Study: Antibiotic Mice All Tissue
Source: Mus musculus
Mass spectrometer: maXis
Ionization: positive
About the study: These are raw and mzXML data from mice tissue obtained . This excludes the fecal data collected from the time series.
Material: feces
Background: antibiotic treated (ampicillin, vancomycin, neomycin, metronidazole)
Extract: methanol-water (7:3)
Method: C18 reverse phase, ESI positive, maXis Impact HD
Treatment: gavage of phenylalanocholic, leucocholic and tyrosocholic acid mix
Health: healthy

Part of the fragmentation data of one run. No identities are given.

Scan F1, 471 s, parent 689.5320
377.2664 100
378.2691 16
335.2473 12
336.2587 5
377.1954 3
70.0667 3
101.0581 3
333.2122 2
132.0766 2
171.9473 2

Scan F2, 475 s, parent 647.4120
335.2548 100
471.3784 59
336.2637 17
472.3836 16
332.2244 14
471.3268 11
199.0193 6
167.0966 6
173.1310 6
331.2167 6

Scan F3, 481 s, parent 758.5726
184.0708 100
185.0743 12
717.3995 8
615.4386 8
464.6895 7
758.5770 6
502.2541 6
591.4001 5
219.1194 5
263.1478 5

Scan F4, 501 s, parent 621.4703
540.0049 100
621.4741 83
558.0214 59
477.9855 57
455.9853 50
337.2350 38
539.9189 22
476.0001 15
373.9583 14
123.1185 13

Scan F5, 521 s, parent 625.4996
622.0300 100
623.0345 45
540.0022 14
541.0089 10
217.0672 8
261.2194 8
621.9632 7
475.9832 6
478.9935 6
349.1339 6

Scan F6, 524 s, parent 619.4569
540.0089 100
393.9720 27
477.9875 25
331.9524 24
289.9407 22
413.9817 21
475.9994 19
558.0206 17
478.9721 13
349.2411 13

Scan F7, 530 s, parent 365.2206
251.0792 100
252.0835 43
265.0923 40
235.0828 21
253.0964 19
238.0773 16
266.1021 14
209.0592 9
225.0819 9
165.0764 8

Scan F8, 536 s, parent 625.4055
622.0266 100
623.0314 66
541.0126 18
539.9920 17
475.9856 14
621.9622 8
557.9957 8
187.1543 7
184.8878 7
311.9425 7

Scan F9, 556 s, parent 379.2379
251.0791 100
252.0846 16
308.1491 13
321.1564 10
223.0852 8
237.0462 6
309.1499 6
225.0829 6
264.0999 5
209.0469 5

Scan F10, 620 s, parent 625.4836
622.0281 100
623.0302 34
540.0053 24
621.9636 13
455.9931 11
477.9989 10
475.9908 9
227.9251 6
478.9959 6
351.9685 6

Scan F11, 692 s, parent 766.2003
764.5267 100
764.1906 77
186.1263 30
505.3347 27
438.7959 26
447.2841 19
737.5012 18
175.1340 18
438.2866 17
525.8575 16

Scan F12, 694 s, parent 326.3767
186.2221 100
326.3755 92
187.2241 20
184.2053 10

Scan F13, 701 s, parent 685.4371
685.4395 100
226.9516 16
218.9190 11
216.9234 10
158.9639 9
129.9858 5
135.0029 5
380.0061 4
501.0265 4
258.8133 4

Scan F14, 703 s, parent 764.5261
764.5250 100
101.0710 57
467.3113 20
737.5041 18
447.2914 17
389.2488 17
267.1738 16
244.1628 15
438.2870 14
409.2648 14

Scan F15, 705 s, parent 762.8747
101.0703 100
215.1408 40
186.1254 38
380.2456 32
267.1786 31
447.2907 29
157.1184 28
409.2691 25
737.4987 24
389.2513 24

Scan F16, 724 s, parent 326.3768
186.2209 100
326.3745 74
184.2047 13
186.1649 5
